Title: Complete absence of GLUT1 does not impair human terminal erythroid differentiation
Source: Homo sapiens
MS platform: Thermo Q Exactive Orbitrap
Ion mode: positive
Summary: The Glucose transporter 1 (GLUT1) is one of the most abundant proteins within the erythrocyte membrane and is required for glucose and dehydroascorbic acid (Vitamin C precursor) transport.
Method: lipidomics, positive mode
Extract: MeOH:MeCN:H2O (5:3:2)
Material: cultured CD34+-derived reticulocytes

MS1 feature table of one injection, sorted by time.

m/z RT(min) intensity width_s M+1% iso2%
166.0862 0.41 2.1e5 4 - -
175.1480 0.41 1.3e5 5 - -
211.1690 0.41 1.3e5 5 - -
168.9895 0.41 1.2e5 26 - -
170.0941 0.41 7.7e4 17 - -
325.1998 0.41 6.6e4 10 - -
243.0260 0.41 4.8e4 24 - -
297.9257 0.41 4.5e4 13 - -
317.1719 0.43 2.1e5 5 - -
453.1049 0.43 2.0e5 5 - -
333.1460 0.43 2.0e5 6 - -
421.1568 0.43 1.9e5 4 - -
519.1342 0.43 1.2e5 4 - -
161.0959 0.43 1.1e5 5 - -
252.1627 0.43 8.2e4 23 - -
289.9801 0.43 7.7e4 14 - -
186.9998 0.43 6.8e4 22 - -
248.9557 0.43 3.9e4 27 - -
394.2350 0.45 7.3e4 6 - -
505.1982 0.45 5.7e4 19 - -
413.2654 0.45 3.0e4 30 - -
399.1773 0.45 2.9e4 16 - -
443.2323 0.47 1.4e5 5 - -
614.3468 0.47 1.1e5 5 - -
310.2007 0.47 9.6e4 5 - -
163.1116 0.47 8.0e4 5 - -
457.1981 0.47 6.8e4 19 - -
396.2505 0.47 5.9e4 7 - -
301.0804 0.47 4.6e4 8 - -
499.2453 0.47 4.3e4 18 - -
180.9782 0.47 3.4e4 56 - -
171.1378 0.47 2.7e4 9 - -
352.2478 0.49 1.6e5 4 - -
467.2038 0.49 1.0e5 6 - -
154.1200 0.49 1.0e5 14 - -
451.2087 0.49 9.8e4 5 - -
229.0471 0.49 6.7e4 28 - -
177.0909 0.49 5.3e4 14 - -
299.1569 0.49 4.9e4 15 - -
222.0049 0.49 4.5e4 50 - -
267.1949 0.49 3.4e4 9 - -
255.1953 0.49 2.6e4 8 - -
239.1259 0.52 2.3e5 5 - -
445.2327 0.52 1.8e5 5 - -
221.1171 0.52 1.3e5 7 - -
140.1045 0.52 1.2e5 15 - -
372.2431 0.52 9.0e4 10 - -
262.9817 0.52 6.8e4 53 - -
193.1223 0.52 5.2e4 5 - -
423.2135 0.52 5.0e4 17 - -
201.0627 0.52 2.4e4 7 - -
213.1486 0.52 2.1e4 7 - -
247.1302 0.54 1.8e5 4 - -
362.9567 0.54 3.1e4 7 - -
378.9309 0.54 2.9e4 10 - -
233.0543 0.54 2.7e4 5 - -
259.1692 0.56 8.3e4 5 - -
296.9279 0.56 3.7e4 10 - -
179.0352 0.56 2.5e4 5 - -
179.1065 0.58 9.3e4 6 - -
295.2263 0.58 5.3e4 13 - -
335.2193 0.58 3.1e4 8 - -
318.2789 0.60 1.5e5 5 20 -
434.7796 0.60 1.3e5 6 54 -
223.0634 0.60 1.3e5 6 - -
341.1747 0.60 1.1e5 8 - -
868.5510 0.60 9.4e4 6 - -
281.1744 0.60 8.7e4 5 - -
439.3639 0.60 6.7e4 5 - -
298.1869 0.62 2.1e5 13 - -
219.1740 0.62 1.1e5 5 - -
399.0883 0.62 9.5e4 5 - -
737.2794 0.62 7.8e4 5 - -
415.0623 0.62 7.0e4 5 - -
705.3317 0.62 5.8e4 5 - -
175.1116 0.62 5.3e4 9 - -
383.1147 0.62 4.2e4 5 - -
277.2157 0.62 3.8e4 10 - -
155.1065 0.62 3.2e4 113 - -
529.9694 0.62 2.7e4 17 - -
153.1021 0.62 2.6e4 76 - -
358.1683 0.64 2.2e5 5 - -
377.1382 0.64 1.7e5 5 - -
459.0917 0.64 1.5e5 5 - -
381.1176 0.64 1.4e5 5 - -
413.0651 0.64 1.3e5 5 - -
424.1105 0.64 1.2e5 5 - -
402.2482 0.64 1.2e5 5 - -
249.1846 0.64 1.1e5 15 - -
377.1990 0.64 1.1e5 5 - -
399.1440 0.64 1.1e5 8 - -
721.3053 0.64 1.0e5 5 - -
443.1176 0.64 1.0e5 5 - -
462.3056 0.64 9.8e4 5 - -
136.1213 0.64 8.9e4 5 - -
443.2246 0.64 8.8e4 5 - -
440.0843 0.64 7.6e4 5 - -
453.0838 0.64 7.5e4 6 - -
361.1147 0.64 7.0e4 6 - -
415.1180 0.64 6.5e4 6 - -
424.2817 0.64 6.3e4 6 - -
418.1152 0.64 6.2e4 5 - -
481.1459 0.64 6.1e4 6 - -
149.6930 0.64 5.7e4 5 - -
383.2173 0.64 5.3e4 5 - -
465.1709 0.64 5.0e4 5 - -
455.0498 0.64 4.8e4 5 - -
429.0396 0.64 4.6e4 8 - -
497.1209 0.64 3.3e4 5 - -
263.1458 0.64 2.5e4 9 - -
146.0811 0.67 6.2e4 82 - -
569.1697 0.67 4.2e4 6 - -
480.2723 0.67 2.8e4 6 - -
239.1219 0.67 2.6e4 10 - -
320.2944 0.69 1.9e5 10 - -
451.2208 0.69 9.7e4 10 - -
452.2183 0.69 8.5e4 12 41 -
510.2720 0.69 6.4e4 12 - -
233.1897 0.69 5.2e4 13 - -
509.2735 0.69 3.6e4 8 - -
453.1664 0.71 2.2e5 9 29 -
415.2108 0.71 2.0e5 4 - -
296.9280 0.71 2.8e4 30 - -
464.9523 0.71 2.4e4 9 - -
210.1203 0.71 2.0e4 14 - -
257.2332 0.73 2.1e5 32 17 -
146.1650 0.73 1.7e5 82 - -
211.1689 0.73 1.5e5 5 - -
297.1588 0.73 1.5e5 17 - -
278.1792 0.73 4.2e4 123 - -
297.9257 0.73 3.0e4 31 - -
331.0065 0.73 2.4e4 17 - -
302.9441 0.73 2.2e4 8 - -
358.2213 0.75 2.2e5 5 - -
188.1756 0.75 2.1e5 40 11 -
195.1013 0.75 2.0e5 5 - -
205.1219 0.75 2.0e5 5 - -
219.1740 0.75 1.8e5 6 - -
395.2421 0.75 1.7e5 5 - -
442.3156 0.75 1.3e5 5 - -
359.3261 0.75 1.2e5 5 - -
501.2431 0.75 1.2e5 5 - -
159.0801 0.75 1.1e5 5 - -
134.5688 0.75 1.0e5 5 - -
236.2387 0.75 9.4e4 5 - -
417.2242 0.75 8.0e4 5 - -
517.2175 0.75 7.5e4 4 - -
170.1174 0.75 5.7e4 145 - -
448.9772 0.75 4.7e4 6 - -
180.1469 0.75 4.7e4 45 - -
233.1489 0.75 4.2e4 145 - -
169.1334 0.75 4.1e4 32 - -
281.9518 0.75 3.5e4 41 - -
980.2765 0.75 3.5e4 88 - -
461.2100 0.75 3.2e4 5 - -
201.0021 0.75 3.0e4 62 - -
144.1018 0.75 2.6e4 57 - -
362.9566 0.75 2.5e4 17 - -
379.9280 0.75 2.5e4 16 - -
313.8995 0.75 2.4e4 13 - -
630.1920 0.75 2.3e4 30 - -
202.1287 0.75 2.1e4 22 - -
1179.2070 0.75 2.0e4 21 - -
213.1847 0.75 2.0e4 19 - -
357.2780 0.77 1.7e5 6 - -
272.2578 0.77 1.5e5 5 - -
315.1953 0.77 1.3e5 4 - -
410.3255 0.77 9.2e4 4 - -
433.1982 0.77 7.6e4 6 - -
319.2261 0.77 5.9e4 5 - -
128.1070 0.77 4.1e4 120 - -
1116.2411 0.77 3.8e4 92 82 91
206.0773 0.77 3.1e4 50 - -
144.9273 0.77 3.0e4 18 - -
160.9012 0.77 3.0e4 18 - -
555.1738 0.77 3.0e4 8 - -
378.9310 0.77 2.5e4 18 - -
140.0705 0.77 1.7e4 25 - -
365.2776 0.79 2.0e5 5 - -
384.7715 0.79 1.5e5 8 46 -
243.2178 0.79 3.2e4 38 - -
280.9547 0.79 3.0e4 18 - -
704.2107 0.79 2.4e4 54 - -
363.9543 0.79 2.1e4 13 - -
304.9654 0.79 1.7e4 10 - -
370.2584 0.84 1.7e5 5 - -
396.2494 0.84 6.3e4 10 - -
223.0965 0.84 5.5e4 6 - -
166.0543 0.84 1.6e4 17 - -
348.3259 0.86 6.1e4 7 - -
346.3101 0.86 6.1e4 8 - -
167.0483 0.86 5.5e4 73 - -
241.1105 0.86 2.1e4 9 - -
225.0719 0.86 1.9e4 22 - -
173.0780 0.86 1.6e4 16 - -
467.3955 0.88 6.9e4 7 - -
293.2086 0.88 3.4e4 26 - -
409.3421 0.88 2.3e4 5 - -
1057.2819 0.88 1.6e4 17 - -
464.3580 0.90 9.6e4 7 27 -
222.0548 0.90 4.8e4 63 - -
285.2900 0.90 4.6e4 7 - -
397.1407 0.90 2.3e4 30 - -
135.0838 0.90 1.4e4 16 - -
272.2299 0.90 1.4e4 10 - -
420.3316 0.92 2.3e5 8 25 -
768.5359 0.92 1.8e5 8 49 -
441.2611 0.92 1.2e5 8 23 -
318.3001 0.92 8.5e4 5 - -
234.0520 0.92 7.9e4 39 - -
353.2084 0.92 4.3e4 5 - -
425.2871 0.92 3.9e4 7 - -
172.9756 0.92 2.8e4 43 - -
226.1090 0.92 2.2e4 35 - -
906.2575 0.92 2.0e4 34 - -
128.0707 0.92 1.4e4 10 - -
209.1278 0.92 1.3e4 7 - -
376.3055 0.95 1.9e5 7 - -
397.2352 0.95 1.7e5 7 21 -
417.3320 0.95 1.2e5 7 - -
381.2611 0.95 8.4e4 7 - -
191.1793 0.95 7.7e4 7 - -
461.3580 0.95 5.0e4 8 - -
151.0965 0.95 3.1e4 7 - -
260.0804 0.95 3.0e4 96 - -
135.1168 0.95 2.5e4 5 - -
185.1172 0.95 1.9e4 18 - -
309.2271 0.95 1.5e4 10 - -
271.2266 0.97 8.5e4 17 - -
253.2157 0.97 3.9e4 23 - -
249.0629 0.97 2.3e4 19 - -
170.1650 0.97 1.9e4 23 - -
225.2210 0.97 1.6e4 5 - -
158.0125 0.99 6.3e4 77 - -
370.2950 0.99 5.2e4 8 - -
139.0178 0.99 1.6e4 16 - -
221.1536 0.99 1.3e4 7 - -
352.2245 1.01 1.3e5 12 18 -
270.3152 1.01 1.1e5 9 - -
227.1059 1.01 3.4e4 64 - -
199.0389 1.01 3.0e4 62 - -
179.0352 1.01 3.0e4 55 - -
199.1328 1.01 1.5e4 17 - -
445.1200 1.01 1.4e4 12 - -
225.1081 1.03 2.1e5 80 - -
346.3102 1.03 1.4e5 6 - -
241.0857 1.03 1.3e5 103 - -
318.2790 1.03 8.7e4 5 - -
244.1028 1.03 4.4e4 83 - -
183.0614 1.03 4.3e4 66 - -
233.0542 1.03 4.0e4 45 - -
248.0650 1.03 4.0e4 55 - -
236.2371 1.03 4.0e4 12 - -
156.1494 1.03 3.0e4 57 - -
241.0492 1.03 2.6e4 45 - -
190.0119 1.03 2.6e4 41 - -
199.0753 1.03 2.0e4 23 - -
139.9146 1.03 2.0e4 27 - -
243.1184 1.03 1.6e4 22 - -
158.1543 1.03 1.5e4 17 - -
267.2316 1.03 1.4e4 7 - -
279.2316 1.05 1.1e5 13 - -
142.0348 1.05 5.8e4 78 - -
241.0255 1.05 3.4e4 64 - -
231.0386 1.05 2.3e4 18 - -
286.2376 1.05 1.4e4 5 - -
202.9940 1.08 1.7e4 22 - -
297.0824 1.10 1.5e5 5 - -
186.0793 1.10 1.0e5 103 - -
578.3471 1.10 7.3e4 5 45 -
241.2159 1.10 5.7e4 149 - -
303.2311 1.10 3.9e4 8 - -
201.0626 1.10 2.8e4 77 - -
235.2054 1.10 2.5e4 18 - -
229.1433 1.10 2.5e4 18 - -
522.3209 1.12 1.7e5 5 46 -
302.2844 1.12 1.2e5 6 - -
169.0039 1.12 1.1e5 5 - -
202.0923 1.12 7.1e4 99 - -
365.1354 1.12 4.6e4 9 - -
294.1776 1.12 4.0e4 35 - -
696.4424 1.12 2.9e4 9 - -
184.0454 1.12 2.9e4 48 - -
166.0861 1.12 2.4e4 31 - -
399.3464 1.12 2.3e4 74 - -
371.3152 1.12 2.2e4 34 - -
907.2580 1.12 2.1e4 36 - -
776.2295 1.12 1.7e4 25 - -
140.0017 1.14 1.8e5 84 - -
338.2606 1.14 7.7e4 21 - -
185.0820 1.14 6.4e4 101 - -
277.2162 1.14 5.6e4 12 - -
163.0752 1.14 5.3e4 108 - -
157.9745 1.14 4.4e4 103 - -
340.2579 1.14 3.7e4 12 - -
143.0550 1.14 3.2e4 70 - -
986.2337 1.14 3.0e4 52 69 -
1054.2942 1.14 2.1e4 23 86 -
263.1458 1.14 2.1e4 32 - -
200.0040 1.14 2.0e4 40 - -
157.0971 1.14 1.9e4 23 - -
219.0537 1.14 1.8e4 15 - -
241.1097 1.14 1.7e4 6 - -
348.3257 1.16 1.7e5 5 23 -
288.2533 1.16 8.7e4 9 - -
249.2047 1.16 7.9e4 34 - -
172.1330 1.16 5.8e4 148 - -
161.0658 1.16 5.4e4 112 - -
175.9851 1.16 3.4e4 70 - -
143.1542 1.16 3.4e4 49 - -
985.2340 1.16 2.8e4 62 - -
159.9699 1.16 2.2e4 23 - -
242.0890 1.16 1.5e4 22 - -
1178.2073 1.18 2.8e4 80 - -
156.0786 1.18 2.7e4 47 - -
182.0316 1.18 2.4e4 47 - -
127.1230 1.18 2.3e4 42 - -
165.0909 1.18 1.8e4 14 - -
377.1963 1.20 1.7e5 5 - -
297.2414 1.20 1.1e5 10 - -
399.1780 1.20 7.1e4 7 - -
176.9830 1.20 4.6e4 95 - -
354.2404 1.20 3.5e4 8 - -
192.1094 1.20 1.8e4 9 - -
344.3156 1.23 1.8e5 4 - -
616.4624 1.23 1.4e5 5 - -
373.1205 1.23 1.3e5 4 - -
360.2293 1.23 1.2e5 9 20 -
330.2998 1.23 1.0e5 7 - -
254.2476 1.23 8.5e4 4 - -
177.0433 1.23 4.6e4 113 - -
416.1962 1.23 4.3e4 9 - -
245.2263 1.23 2.8e4 20 - -
203.0762 1.23 2.3e4 44 - -
274.2738 1.25 2.3e5 7 - -
572.4363 1.25 1.4e5 5 - -
313.1430 1.25 1.4e5 44 19 -
400.2218 1.25 1.0e5 9 - -
366.2401 1.25 7.1e4 10 - -
221.1535 1.25 6.7e4 7 - -
351.0992 1.25 6.7e4 25 - -
335.1251 1.25 6.5e4 34 - -
290.2687 1.25 6.5e4 51 - -
546.3195 1.25 4.6e4 8 - -
239.2002 1.25 2.3e4 39 - -
469.2928 1.27 2.0e5 5 - -
528.4104 1.27 1.7e5 5 - -
453.3182 1.27 8.1e4 5 - -
484.3841 1.29 2.2e5 5 - -
425.2660 1.29 2.2e5 5 - -
301.1410 1.29 2.2e5 14 16 -
409.2927 1.29 1.3e5 5 - -
317.1149 1.29 1.2e5 8 - -
267.1718 1.29 1.1e5 7 - -
281.2473 1.29 6.1e4 9 - -
256.2997 1.29 5.7e4 4 - -
151.0964 1.29 5.6e4 8 - -
393.3095 1.29 5.6e4 4 - -
163.1480 1.29 5.3e4 5 - -
237.2211 1.29 2.4e4 36 - -
239.1273 1.29 1.9e4 12 - -
440.3580 1.31 2.2e5 5 - -
361.2735 1.31 2.2e5 5 - -
337.2735 1.31 1.9e5 4 - -
205.0858 1.31 1.3e5 42 - -
550.2774 1.31 7.2e4 14 - -
265.1433 1.31 2.9e4 39 - -
231.0385 1.31 2.5e4 17 - -
305.2474 1.31 1.9e4 8 - -
474.2682 1.31 1.8e4 17 - -
210.1965 1.31 1.8e4 12 - -
152.1069 1.31 1.8e4 10 - -
156.1019 1.31 1.5e4 10 - -
318.3154 1.33 1.8e5 5 - -
299.3057 1.33 1.7e5 4 - -
417.2603 1.33 5.6e4 7 - -
281.1740 1.33 2.1e4 8 - -
660.3522 1.33 1.9e4 20 - -
244.2635 1.33 1.7e4 7 - -
175.0010 1.33 1.7e4 25 - -
335.2790 1.36 1.8e5 5 - -
399.2503 1.36 1.3e5 7 - -
754.4841 1.36 7.3e4 4 - -
515.2772 1.36 6.4e4 7 - -
442.2896 1.38 8.6e4 4 - -
291.2533 1.38 7.1e4 7 - -
255.2316 1.38 6.0e4 139 - -
313.2357 1.38 3.4e4 7 - -
578.2726 1.38 3.2e4 9 - -
228.2202 1.38 3.1e4 40 - -
337.2129 1.38 2.2e4 10 - -
249.0628 1.38 2.2e4 13 - -
1054.2958 1.38 2.1e4 10 - -
242.2841 1.38 1.7e4 5 - -
267.1953 1.38 1.6e4 8 - -
810.5560 1.40 1.5e5 4 - -
380.3306 1.40 1.2e5 7 30 -
633.1740 1.40 6.2e4 31 - -
176.1393 1.40 3.9e4 79 - -
365.3171 1.40 3.7e4 8 - -
